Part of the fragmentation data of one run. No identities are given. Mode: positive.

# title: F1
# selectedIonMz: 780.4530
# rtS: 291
Ion m/z | Relative intensity
----- | -----
89.058 | 79
89.063 | 160
133.085 | 300
156.078 | 52
175.105 | 62
177.118 | 202
217.106 | 104
219.124 | 87
221.139 | 105
243.128 | 194
265.169 | 50
283.174 | 51
309.193 | 77
349.186 | 113
393.221 | 50
437.240 | 53
463.250 | 71
487.514 | 53
587.354 | 62
609.289 | 54
657.373 | 71
675.378 | 54
719.417 | 53
759.129 | 105
763.437 | 999
764.427 | 193
764.453 | 222
780.458 | 470

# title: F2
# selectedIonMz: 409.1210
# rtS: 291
Ion m/z | Relative intensity
----- | -----
109.072 | 999
114.087 | 524
114.092 | 560
197.135 | 549
207.060 | 649
232.105 | 478
237.040 | 563
240.200 | 451
273.189 | 676
286.186 | 535
292.238 | 493
295.123 | 451
306.214 | 605
309.180 | 521
311.664 | 451
323.130 | 521
325.176 | 549
335.205 | 478
345.096 | 436
346.174 | 451
352.179 | 549
353.158 | 521
364.165 | 549
369.075 | 549
373.088 | 521
385.195 | 493
391.229 | 577
392.238 | 464

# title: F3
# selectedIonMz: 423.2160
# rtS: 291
Ion m/z | Relative intensity
----- | -----
149.025 | 504
161.087 | 359
175.060 | 376
197.954 | 564
205.124 | 436
207.065 | 427
274.075 | 496
277.102 | 350
337.093 | 299
340.186 | 393
341.163 | 752
341.271 | 299
342.137 | 299
351.739 | 931
352.243 | 624
359.277 | 333
362.251 | 325
365.185 | 333
365.200 | 338
383.128 | 778
387.220 | 369
388.221 | 658
405.196 | 478
405.231 | 999
405.256 | 385
405.284 | 316
406.200 | 462
406.229 | 308

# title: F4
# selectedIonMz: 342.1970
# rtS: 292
Ion m/z | Relative intensity
----- | -----
79.058 | 75
81.067 | 49
81.074 | 59
86.097 | 502
91.054 | 82
91.063 | 58
105.072 | 129
107.084 | 71
109.069 | 109
114.061 | 56
119.086 | 162
121.103 | 344
122.105 | 75
132.102 | 333
133.107 | 61
147.119 | 999
148.118 | 83
148.127 | 79
149.093 | 99
165.132 | 158
175.118 | 116
205.122 | 78
207.100 | 67
215.119 | 67
221.163 | 61
224.146 | 47
261.080 | 52
325.250 | 54

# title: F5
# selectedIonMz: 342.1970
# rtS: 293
Ion m/z | Relative intensity
----- | -----
79.055 | 66
86.097 | 882
91.055 | 102
93.073 | 188
105.073 | 319
107.090 | 69
119.085 | 230
119.092 | 130
121.098 | 344
121.106 | 166
132.104 | 676
133.100 | 81
147.118 | 999
148.120 | 174
149.097 | 144
159.123 | 71
165.124 | 193
165.133 | 125
175.116 | 122
179.108 | 70
193.131 | 103
205.121 | 76
217.146 | 67
249.156 | 83
260.186 | 78
289.194 | 80
299.237 | 95
324.228 | 73

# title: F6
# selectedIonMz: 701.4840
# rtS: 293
Ion m/z | Relative intensity
----- | -----
312.162 | 8
313.170 | 5
338.135 | 7
396.266 | 8
413.138 | 7
572.212 | 6
589.324 | 5
627.163 | 7
672.849 | 5
701.494 | 999

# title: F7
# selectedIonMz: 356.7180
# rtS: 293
Ion m/z | Relative intensity
----- | -----
100.112 | 119
111.041 | 68
114.093 | 999
114.100 | 378
126.089 | 94
128.072 | 57
141.115 | 50
145.112 | 80
148.114 | 62
148.122 | 177
155.127 | 65
162.119 | 156
179.074 | 69
182.159 | 56
185.086 | 96
196.046 | 63
196.163 | 69
196.169 | 138
198.152 | 56
213.195 | 211
219.173 | 60
220.189 | 55
251.111 | 135
257.207 | 75
258.160 | 80
259.082 | 71
309.258 | 56
323.239 | 84

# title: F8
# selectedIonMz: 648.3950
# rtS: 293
Ion m/z | Relative intensity
----- | -----
184.072 | 73
207.076 | 55
302.055 | 55
307.158 | 145
331.121 | 59
334.848 | 48
365.194 | 999
372.065 | 55
403.217 | 88
435.100 | 54
437.306 | 70
467.296 | 59
492.142 | 72
498.012 | 75
530.134 | 48
561.064 | 70
565.225 | 54
579.865 | 82
604.235 | 55
605.170 | 79
608.234 | 59
612.343 | 57
613.238 | 66
618.804 | 80
620.338 | 50
631.247 | 59
631.397 | 61
638.616 | 68

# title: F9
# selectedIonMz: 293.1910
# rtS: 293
Ion m/z | Relative intensity
----- | -----
79.057 | 179
83.091 | 83
97.063 | 102
100.115 | 96
117.074 | 146
119.069 | 69
121.065 | 80
129.063 | 195
129.074 | 165
131.082 | 121
133.108 | 74
134.102 | 91
135.081 | 105
151.084 | 77
160.062 | 83
161.096 | 72
162.018 | 83
163.075 | 129
173.145 | 107
179.147 | 74
201.096 | 77
211.146 | 999
212.083 | 91
220.211 | 88
234.130 | 88
235.057 | 102
238.111 | 72
276.197 | 102

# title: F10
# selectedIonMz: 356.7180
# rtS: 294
Ion m/z | Relative intensity
----- | -----
111.044 | 111
114.090 | 999
114.100 | 211
127.000 | 106
132.121 | 111
141.118 | 284
148.124 | 798
149.071 | 173
155.130 | 129
167.082 | 188
175.117 | 150
182.155 | 202
196.155 | 123
196.170 | 148
196.179 | 190
209.155 | 114
210.146 | 171
210.163 | 350
213.096 | 179
225.169 | 135
226.185 | 176
228.161 | 123
229.055 | 150
259.112 | 170
275.144 | 129
276.125 | 340
298.189 | 117
341.258 | 129

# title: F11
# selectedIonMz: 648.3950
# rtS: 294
Ion m/z | Relative intensity
----- | -----
131.093 | 127
174.025 | 104
181.113 | 89
185.160 | 89
234.086 | 72
281.071 | 86
294.214 | 86
305.139 | 112
307.150 | 567
307.178 | 147
307.223 | 104
320.117 | 221
340.205 | 273
351.204 | 75
359.189 | 78
364.210 | 115
365.192 | 999
365.205 | 447
433.197 | 80
442.190 | 86
460.371 | 89
493.240 | 95
519.311 | 75
549.693 | 118
564.296 | 75
574.645 | 144
619.412 | 104
626.391 | 75

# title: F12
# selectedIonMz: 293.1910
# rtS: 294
Ion m/z | Relative intensity
----- | -----
79.056 | 110
81.070 | 203
105.034 | 172
107.050 | 234
119.094 | 225
129.065 | 999
129.076 | 336
135.047 | 102
138.036 | 106
161.001 | 256
175.129 | 128
177.074 | 102
177.164 | 102
179.124 | 358
187.110 | 106
202.094 | 166
205.172 | 327
210.136 | 367
211.037 | 106
211.146 | 848
217.129 | 168
224.107 | 115
229.183 | 110
231.206 | 146
248.057 | 141
248.165 | 216
249.145 | 128
252.203 | 106

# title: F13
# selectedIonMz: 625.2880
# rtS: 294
Ion m/z | Relative intensity
----- | -----
72.088 | 436
121.066 | 448
133.083 | 307
166.063 | 307
202.101 | 999
205.082 | 628
239.096 | 307
239.137 | 320
249.052 | 410
285.072 | 410
312.172 | 307
328.209 | 397
343.169 | 474
369.153 | 807
395.303 | 346
397.118 | 333
409.266 | 320
414.154 | 333
421.093 | 384
450.006 | 346
485.594 | 320
608.201 | 346
608.259 | 615
608.451 | 487
611.387 | 448
616.876 | 320
618.341 | 436
620.383 | 320

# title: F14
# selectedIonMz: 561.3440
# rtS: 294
Ion m/z | Relative intensity
----- | -----
89.066 | 457
103.041 | 255
133.086 | 325
156.071 | 240
213.171 | 225
215.138 | 232
219.109 | 294
239.155 | 364
275.196 | 232
299.113 | 232
301.163 | 689
319.681 | 488
335.229 | 472
341.070 | 325
343.197 | 310
347.190 | 232
365.206 | 279
367.138 | 550
426.808 | 240
447.852 | 999
465.186 | 240
502.392 | 240
526.262 | 302
539.234 | 372
544.184 | 286
546.018 | 240
547.367 | 333
547.870 | 356

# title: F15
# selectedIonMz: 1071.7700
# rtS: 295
Ion m/z | Relative intensity
----- | -----
104.115 | 793
380.213 | 852
473.181 | 823
539.289 | 529
566.629 | 999
645.895 | 588
653.719 | 529
657.939 | 529
705.273 | 706
745.407 | 911
844.903 | 588
892.316 | 559
923.806 | 911
931.258 | 529
951.890 | 646
1005.214 | 735
1025.416 | 970
1026.484 | 559
1043.125 | 735
1049.235 | 882
1053.527 | 970
1054.356 | 706

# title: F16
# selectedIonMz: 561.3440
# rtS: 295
Ion m/z | Relative intensity
----- | -----
99.048 | 705
133.085 | 455
147.060 | 999
151.031 | 367
177.069 | 911
222.152 | 441
238.065 | 426
246.192 | 911
269.092 | 544
269.176 | 367
275.080 | 382
282.980 | 382
311.121 | 367
314.686 | 661
351.200 | 397
403.198 | 455
419.078 | 367
451.385 | 500
464.257 | 397
481.117 | 411
489.259 | 661
514.037 | 441
516.058 | 382
518.257 | 367
531.263 | 690
543.228 | 602
547.367 | 852
559.458 | 485

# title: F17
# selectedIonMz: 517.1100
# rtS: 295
Ion m/z | Relative intensity
----- | -----
104.114 | 27
149.020 | 32
149.029 | 77
159.083 | 90
161.110 | 33
168.153 | 37
223.812 | 31
266.221 | 26
277.159 | 25
277.225 | 25
292.200 | 34
304.046 | 33
309.172 | 25
324.755 | 30
331.181 | 34
344.247 | 26
371.229 | 42
391.101 | 999
391.128 | 47
392.106 | 228
417.253 | 37
417.952 | 26
418.105 | 42
442.254 | 36
460.108 | 43
473.211 | 56
499.244 | 56
505.996 | 43

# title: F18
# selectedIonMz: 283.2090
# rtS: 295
Ion m/z | Relative intensity
----- | -----
83.088 | 108
93.075 | 76
96.083 | 53
97.042 | 59
99.067 | 59
100.112 | 999
101.127 | 70
138.125 | 127
138.134 | 111
143.066 | 51
145.068 | 100
155.063 | 119
166.121 | 307
183.024 | 63
189.045 | 63
193.100 | 89
209.165 | 63
212.051 | 72
222.128 | 59
224.104 | 51
225.077 | 87
238.222 | 72
255.073 | 125
265.228 | 180
265.245 | 89
266.193 | 57
266.223 | 102
266.252 | 59

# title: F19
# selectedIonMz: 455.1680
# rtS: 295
Ion m/z | Relative intensity
----- | -----
123.091 | 35
131.082 | 37
159.154 | 40
166.089 | 97
171.147 | 48
192.110 | 40
196.171 | 35
227.044 | 41
227.055 | 59
245.138 | 41
259.208 | 75
261.259 | 40
271.043 | 44
289.051 | 55
309.176 | 50
319.187 | 62
341.133 | 99
369.172 | 37
369.198 | 72
377.255 | 42
393.183 | 57
409.166 | 47
409.277 | 37
411.199 | 999
412.192 | 80
412.208 | 94
427.251 | 35
437.310 | 41

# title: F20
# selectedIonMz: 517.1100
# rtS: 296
Ion m/z | Relative intensity
----- | -----
114.090 | 56
150.029 | 34
158.088 | 51
170.156 | 34
174.086 | 42
207.069 | 60
210.116 | 35
210.156 | 36
262.958 | 60
279.091 | 36
287.116 | 36
295.173 | 42
305.130 | 41
305.236 | 34
337.144 | 59
352.190 | 41
353.197 | 35
366.960 | 40
382.061 | 40
391.101 | 999
392.083 | 61
392.107 | 301
436.822 | 37
439.178 | 34
446.356 | 53
473.331 | 56
481.116 | 46
500.242 | 35

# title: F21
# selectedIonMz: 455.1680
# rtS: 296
Ion m/z | Relative intensity
----- | -----
101.083 | 65
163.120 | 39
165.156 | 73
184.081 | 38
202.082 | 36
233.061 | 42
255.211 | 47
255.221 | 40
256.072 | 33
266.213 | 52
267.118 | 42
271.056 | 101
272.156 | 31
283.043 | 67
286.261 | 38
289.056 | 143
313.017 | 39
313.055 | 43
325.259 | 49
337.213 | 73
369.172 | 40
369.184 | 146
369.204 | 44
382.079 | 33
409.163 | 98
411.202 | 999
412.197 | 68
434.771 | 44

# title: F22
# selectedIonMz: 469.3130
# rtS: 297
Ion m/z | Relative intensity
----- | -----
114.093 | 999
114.100 | 234
127.072 | 257
209.173 | 151
210.144 | 144
219.171 | 116
220.184 | 173
225.176 | 125
227.184 | 187
228.158 | 215
268.218 | 438
268.227 | 223
276.730 | 336
285.087 | 147
297.289 | 149
309.204 | 114
324.759 | 629
325.252 | 235
336.236 | 144
337.234 | 133
341.234 | 166
341.250 | 408
342.253 | 140
355.132 | 222
388.284 | 147
396.812 | 227
435.331 | 260
439.357 | 119

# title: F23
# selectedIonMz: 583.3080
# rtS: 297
Ion m/z | Relative intensity
----- | -----
169.137 | 684
185.092 | 912
217.114 | 789
229.147 | 649
266.122 | 578
270.090 | 824
331.999 | 473
333.766 | 596
344.105 | 473
351.178 | 666
368.195 | 842
368.217 | 999
375.171 | 473
396.265 | 701
397.334 | 473
400.275 | 859
421.174 | 859
446.125 | 491
447.191 | 807
453.184 | 666
496.214 | 578
497.178 | 526
521.329 | 578
523.594 | 491
547.361 | 596
563.247 | 771
565.331 | 842
566.260 | 596

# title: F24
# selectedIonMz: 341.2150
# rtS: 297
Ion m/z | Relative intensity
----- | -----
71.022 | 24
81.063 | 24
91.060 | 27
95.053 | 16
105.069 | 14
114.095 | 15
123.126 | 14
127.125 | 42
133.097 | 41
133.105 | 72
151.113 | 82
154.125 | 53
161.097 | 17
169.120 | 26
172.135 | 140
179.104 | 61
179.113 | 38
180.114 | 23
197.112 | 47
197.121 | 50
199.144 | 129
223.147 | 102
232.153 | 22
241.156 | 97
259.108 | 15
259.165 | 999
260.172 | 64
288.197 | 21

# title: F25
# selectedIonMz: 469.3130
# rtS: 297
Ion m/z | Relative intensity
----- | -----
100.117 | 155
109.074 | 125
114.092 | 999
114.101 | 249
115.094 | 123
127.072 | 189
135.080 | 130
182.154 | 181
182.164 | 260
196.171 | 144
210.148 | 527
211.075 | 112
212.168 | 178
213.196 | 114
222.172 | 134
223.148 | 200
228.155 | 230
268.212 | 500
268.229 | 121
268.713 | 394
276.726 | 132
322.257 | 235
324.750 | 244
325.257 | 296
341.242 | 132
436.309 | 112
436.332 | 109
469.309 | 153

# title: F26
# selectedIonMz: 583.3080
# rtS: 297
Ion m/z | Relative intensity
----- | -----
104.111 | 302
137.124 | 535
184.070 | 825
218.079 | 360
229.157 | 662
268.709 | 302
270.172 | 290
291.135 | 325
329.161 | 511
365.198 | 372
404.778 | 314
408.159 | 999
414.086 | 500
414.271 | 325
420.207 | 372
437.246 | 302
448.298 | 383
477.266 | 337
481.087 | 349
486.857 | 314
495.768 | 535
501.815 | 325
519.139 | 325
535.735 | 302
553.366 | 349
565.251 | 341
565.312 | 372
566.185 | 570

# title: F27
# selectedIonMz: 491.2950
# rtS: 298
Ion m/z | Relative intensity
----- | -----
81.036 | 69
89.060 | 79
123.083 | 146
133.087 | 95
133.111 | 89
241.973 | 84
277.112 | 87
277.130 | 92
283.147 | 72
320.261 | 999
322.135 | 82
335.133 | 82
340.107 | 100
353.172 | 112
367.129 | 112
370.176 | 135
372.261 | 118
377.182 | 97
377.804 | 95
392.206 | 158
405.179 | 130
427.791 | 212
429.241 | 125
450.327 | 130
456.278 | 141
457.431 | 82
475.741 | 79
483.284 | 97

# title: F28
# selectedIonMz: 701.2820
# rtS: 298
Ion m/z | Relative intensity
----- | -----
63.963 | 24
127.046 | 29
137.024 | 19
173.070 | 15
209.079 | 14
222.132 | 30
229.119 | 14
275.203 | 15
309.086 | 17
327.048 | 15
371.242 | 18
435.000 | 20
457.199 | 17
500.802 | 17
525.245 | 18
534.986 | 18
551.231 | 15
558.266 | 23
562.413 | 20
567.300 | 20
622.800 | 36
625.281 | 20
659.398 | 28
659.834 | 47
666.527 | 54
686.805 | 25
689.344 | 17
701.279 | 999

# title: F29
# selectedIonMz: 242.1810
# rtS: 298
Ion m/z | Relative intensity
----- | -----
55.056 | 139
95.055 | 199
97.101 | 110
100.113 | 999
101.118 | 133
105.068 | 65
106.073 | 74
121.099 | 83
145.088 | 71
155.034 | 68
156.078 | 101
158.098 | 77
160.120 | 119
166.075 | 136
168.105 | 89
169.090 | 71
178.092 | 77
182.192 | 255
196.133 | 71
197.139 | 95
208.113 | 184
209.119 | 225
213.067 | 119
213.117 | 80
224.136 | 78
224.149 | 411
225.163 | 71
225.174 | 156

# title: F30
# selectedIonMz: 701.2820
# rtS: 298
Ion m/z | Relative intensity
----- | -----
123.014 | 8
173.090 | 8
219.109 | 17
243.198 | 8
273.096 | 7
361.100 | 7
367.176 | 9
402.033 | 11
423.230 | 7
431.185 | 27
465.269 | 8
478.233 | 12
481.810 | 8
482.244 | 13
483.052 | 13
568.201 | 20
575.228 | 16
586.297 | 8
602.295 | 8
607.310 | 16
627.334 | 8
629.558 | 10
639.293 | 8
649.418 | 8
653.021 | 30
683.282 | 8
684.229 | 9
701.280 | 999

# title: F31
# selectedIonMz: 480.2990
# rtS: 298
Ion m/z | Relative intensity
----- | -----
114.086 | 171
114.094 | 293
149.024 | 111
151.038 | 113
185.125 | 135
210.145 | 165
228.166 | 191
287.712 | 318
295.704 | 108
302.202 | 197
335.746 | 245
341.283 | 154
351.743 | 254
352.254 | 286
354.007 | 119
359.275 | 167
407.783 | 260
407.801 | 504
408.285 | 526
408.791 | 329
423.245 | 146
436.229 | 143
437.204 | 248
450.299 | 999
451.310 | 111
462.210 | 146
473.301 | 148
480.306 | 395

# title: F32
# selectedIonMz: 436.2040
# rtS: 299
Ion m/z | Relative intensity
----- | -----
113.075 | 11
126.129 | 15
243.112 | 11
269.143 | 17
279.825 | 12
287.128 | 11
301.231 | 11
346.056 | 12
376.211 | 999
377.206 | 65
377.220 | 90
378.209 | 11
387.720 | 14

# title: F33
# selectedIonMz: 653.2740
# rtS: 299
Ion m/z | Relative intensity
----- | -----
178.131 | 107
211.164 | 118
311.149 | 112
311.185 | 302
314.149 | 142
339.151 | 190
341.264 | 155
345.102 | 144
365.196 | 999
365.214 | 267
414.353 | 144
423.354 | 126
424.092 | 102
453.344 | 394
454.336 | 203
470.383 | 166
481.084 | 214
482.266 | 120
498.748 | 102
548.301 | 102
556.776 | 136
585.150 | 176
603.266 | 163
636.338 | 142
636.461 | 216
643.825 | 107
645.183 | 179
653.267 | 696

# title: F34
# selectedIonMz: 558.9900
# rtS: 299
Ion m/z | Relative intensity
----- | -----
103.042 | 63
151.041 | 48
175.061 | 44
245.056 | 47
294.063 | 44
309.094 | 96
353.659 | 77
399.201 | 53
408.958 | 999
409.963 | 457
425.287 | 47
435.320 | 48
438.968 | 990
439.976 | 231
448.995 | 66
462.973 | 601
463.972 | 120
474.978 | 107
475.961 | 68
477.253 | 83
486.975 | 211
492.973 | 117
497.357 | 61
504.977 | 142
522.997 | 150
524.328 | 51
542.261 | 61
551.214 | 70

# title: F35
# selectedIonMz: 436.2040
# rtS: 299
Ion m/z | Relative intensity
----- | -----
88.043 | 11
114.090 | 13
257.222 | 12
344.184 | 22
376.210 | 999
377.210 | 103
377.227 | 49

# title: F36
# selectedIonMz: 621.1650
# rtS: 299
Ion m/z | Relative intensity
----- | -----
103.039 | 35
133.085 | 54
141.093 | 33
201.031 | 35
249.125 | 74
287.135 | 46
300.006 | 37
315.086 | 999
316.086 | 129
316.101 | 58
317.062 | 73
326.127 | 46
326.148 | 76
365.201 | 35
408.299 | 37
462.168 | 38
462.311 | 33
475.267 | 40
478.303 | 42
485.071 | 42
492.157 | 41
538.345 | 65
552.337 | 46
553.325 | 49
581.009 | 64
604.327 | 38
613.213 | 37
613.882 | 38

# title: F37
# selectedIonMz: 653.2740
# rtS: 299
Ion m/z | Relative intensity
----- | -----
114.093 | 999
177.121 | 451
203.179 | 345
227.175 | 407
280.162 | 336
311.053 | 318
335.033 | 610
341.246 | 769
365.191 | 982
365.218 | 677
452.367 | 336
453.344 | 551
454.351 | 681
455.082 | 354
481.085 | 681
482.078 | 557
523.399 | 884
524.387 | 336
541.107 | 380
577.326 | 478
588.261 | 318
589.411 | 363
594.221 | 318
631.165 | 486
635.320 | 799
635.483 | 347
636.455 | 510
637.354 | 354

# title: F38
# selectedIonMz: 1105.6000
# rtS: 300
Ion m/z | Relative intensity
----- | -----
129.054 | 32
145.053 | 26
163.058 | 53
305.085 | 38
309.116 | 131
321.094 | 45
323.094 | 32
405.354 | 121
423.364 | 999
424.365 | 138
441.373 | 252
442.371 | 61
581.384 | 112
582.391 | 79
585.406 | 41
588.459 | 27
599.398 | 211
600.390 | 55
600.423 | 55
604.426 | 37
767.484 | 39
779.450 | 38
780.456 | 32
797.484 | 55
959.531 | 114
959.568 | 34
960.527 | 41
1105.598 | 35

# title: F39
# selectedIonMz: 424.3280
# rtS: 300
Ion m/z | Relative intensity
----- | -----
84.080 | 402
109.097 | 467
121.100 | 571
125.099 | 558
162.130 | 532
162.138 | 390
163.150 | 467
167.163 | 519
177.065 | 441
189.162 | 999
200.085 | 779
218.198 | 610
227.174 | 389
236.166 | 402
248.050 | 454
255.168 | 402
261.170 | 480
272.260 | 506
295.073 | 636
341.260 | 428
343.086 | 597
353.199 | 558
363.145 | 480
366.325 | 493
398.037 | 428
404.134 | 467
407.206 | 597
407.250 | 701

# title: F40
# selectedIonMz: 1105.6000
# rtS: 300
Ion m/z | Relative intensity
----- | -----
189.169 | 47
207.181 | 45
293.233 | 60
305.083 | 46
309.129 | 58
339.096 | 72
365.329 | 72
405.351 | 76
406.359 | 60
423.363 | 999
424.363 | 193
424.379 | 103
441.378 | 513
442.384 | 60
581.385 | 211
585.396 | 57
585.415 | 92
599.395 | 467
599.420 | 77
600.395 | 109
617.401 | 177
622.432 | 74
779.449 | 121
781.470 | 44
959.513 | 191
959.561 | 83
960.527 | 100
960.551 | 116

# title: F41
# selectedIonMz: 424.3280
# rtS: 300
Ion m/z | Relative intensity
----- | -----
82.064 | 523
107.090 | 539
121.107 | 682
123.117 | 492
136.123 | 460
148.124 | 634
154.062 | 618
169.089 | 634
178.173 | 460
204.141 | 555
207.064 | 745
218.202 | 809
220.098 | 904
222.147 | 714
243.035 | 682
278.061 | 507
285.141 | 460
297.092 | 492
313.067 | 634
335.162 | 619
348.189 | 999
351.219 | 476
363.237 | 840
366.118 | 492
379.233 | 571
381.206 | 777
406.226 | 698
407.208 | 939

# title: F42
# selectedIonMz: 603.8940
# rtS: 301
Ion m/z | Relative intensity
----- | -----
71.060 | 314
104.109 | 449
129.101 | 348
133.094 | 410
173.082 | 640
268.224 | 449
279.175 | 370
307.176 | 314
329.208 | 348
346.229 | 550
355.088 | 617
362.236 | 337
365.210 | 449
389.802 | 314
418.043 | 999
432.856 | 415
453.354 | 337
454.119 | 359
466.132 | 449
487.262 | 471
488.167 | 348
510.253 | 404
514.375 | 539
545.243 | 559
555.223 | 449
583.279 | 483
586.328 | 460
587.831 | 348

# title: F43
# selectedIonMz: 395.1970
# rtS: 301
Ion m/z | Relative intensity
----- | -----
89.062 | 561
114.094 | 137
128.081 | 130
133.093 | 140
144.078 | 298
149.025 | 172
149.103 | 209
165.124 | 147
193.122 | 157
208.097 | 154
217.111 | 226
229.119 | 233
249.130 | 250
251.129 | 137
266.222 | 123
269.096 | 437
269.108 | 363
275.110 | 999
289.179 | 160
296.100 | 209
303.132 | 116
307.184 | 140
307.196 | 150
308.094 | 178
336.214 | 154
336.227 | 204
337.156 | 349
353.134 | 183

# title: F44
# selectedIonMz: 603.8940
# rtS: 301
Ion m/z | Relative intensity
----- | -----
133.095 | 555
149.023 | 527
173.079 | 624
195.144 | 374
215.150 | 500
218.056 | 624
223.062 | 638
226.189 | 388
251.803 | 500
263.135 | 805
313.685 | 500
318.139 | 597
319.186 | 472
361.085 | 388
379.125 | 583
413.093 | 611
445.148 | 416
460.840 | 708
461.139 | 458
468.275 | 999
493.270 | 527
494.673 | 430
506.177 | 527
512.084 | 402
518.394 | 569
569.247 | 500
569.310 | 708
569.333 | 430

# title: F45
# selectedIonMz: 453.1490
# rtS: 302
Ion m/z | Relative intensity
----- | -----
114.098 | 623
131.090 | 999
174.086 | 473
178.127 | 505
182.148 | 430
193.135 | 409
231.136 | 655
250.007 | 344
265.087 | 441
266.180 | 322
275.134 | 312
276.218 | 484
279.162 | 408
290.127 | 322
311.705 | 322
321.087 | 397
356.172 | 537
364.683 | 655
365.207 | 623
367.262 | 484
371.220 | 634
372.177 | 548
372.226 | 784
377.201 | 387
395.161 | 333
402.773 | 322
422.685 | 408
435.227 | 698

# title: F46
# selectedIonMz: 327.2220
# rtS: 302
Ion m/z | Relative intensity
----- | -----
69.070 | 163
81.071 | 141
100.110 | 360
101.117 | 230
112.082 | 375
114.092 | 905
114.099 | 518
115.100 | 191
124.077 | 145
155.125 | 212
166.137 | 200
175.040 | 999
176.044 | 163
196.167 | 232
196.176 | 309
206.118 | 141
209.162 | 136
209.175 | 230
210.153 | 120
211.153 | 117
239.177 | 168
245.881 | 160
258.054 | 203
266.224 | 135
267.065 | 126
267.082 | 206
295.154 | 120
314.047 | 277

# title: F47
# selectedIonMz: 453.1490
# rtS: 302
Ion m/z | Relative intensity
----- | -----
103.035 | 175
114.098 | 277
145.076 | 343
201.166 | 186
209.058 | 247
213.170 | 175
239.191 | 331
253.182 | 271
261.164 | 319
274.939 | 235
280.118 | 283
293.204 | 169
308.275 | 217
315.090 | 391
321.112 | 319
354.193 | 193
359.096 | 253
364.139 | 229
371.219 | 999
372.220 | 235
379.164 | 379
381.155 | 493
405.080 | 162
407.241 | 343
410.251 | 241
417.244 | 493
437.213 | 193
445.200 | 169

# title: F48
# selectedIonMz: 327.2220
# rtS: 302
Ion m/z | Relative intensity
----- | -----
93.070 | 154
100.109 | 393
100.119 | 227
114.089 | 470
114.095 | 740
122.103 | 135
128.073 | 115
147.040 | 104
147.051 | 258
149.023 | 135
155.124 | 117
166.122 | 211
175.038 | 999
175.049 | 238
176.045 | 124
182.155 | 122
184.139 | 128
199.132 | 161
204.981 | 539
207.144 | 128
209.167 | 215
211.162 | 138
227.176 | 122
245.192 | 133
246.151 | 232
271.121 | 107
312.287 | 143
327.227 | 144

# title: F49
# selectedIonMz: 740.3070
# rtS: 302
Ion m/z | Relative intensity
----- | -----
134.088 | 61
249.135 | 132
269.094 | 400
269.110 | 61
270.090 | 79
296.120 | 100
314.105 | 177
314.119 | 435
332.127 | 354
333.141 | 106
398.148 | 92
461.182 | 194
479.202 | 137
480.202 | 102
515.227 | 249
516.241 | 66
550.263 | 306
550.281 | 147
558.671 | 59
560.252 | 513
560.274 | 180
561.254 | 99
578.087 | 58
578.248 | 323
578.269 | 999
579.270 | 358
723.239 | 65
740.313 | 346

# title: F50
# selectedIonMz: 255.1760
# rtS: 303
Ion m/z | Relative intensity
----- | -----
69.078 | 41
83.087 | 277
86.098 | 42
92.053 | 54
93.071 | 95
95.084 | 103
95.092 | 75
98.101 | 42
100.112 | 197
100.119 | 125
110.096 | 523
111.045 | 62
111.082 | 231
111.102 | 117
112.057 | 57
128.102 | 74
128.110 | 189
138.092 | 999
139.067 | 65
139.077 | 231
139.086 | 50
145.105 | 91
185.064 | 39
195.068 | 57
212.090 | 47
224.183 | 41
238.158 | 86
241.156 | 46

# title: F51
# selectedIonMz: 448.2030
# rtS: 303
Ion m/z | Relative intensity
----- | -----
89.062 | 783
95.054 | 445
111.041 | 361
112.121 | 686
133.085 | 470
136.084 | 385
140.081 | 361
148.132 | 409
176.067 | 602
182.149 | 397
220.074 | 385
230.231 | 999
236.141 | 530
238.114 | 445
273.189 | 481
287.131 | 409
304.255 | 458
310.201 | 470
325.133 | 433
325.863 | 433
344.128 | 422
347.155 | 481
356.070 | 433
367.175 | 518
391.177 | 470
401.142 | 458
410.067 | 506
431.189 | 418

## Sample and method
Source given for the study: cover crops
Preparation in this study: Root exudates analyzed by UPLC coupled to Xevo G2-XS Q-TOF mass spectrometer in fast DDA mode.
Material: root exudate
Study: CoverCrop RootExudates LCMS/MS DDA
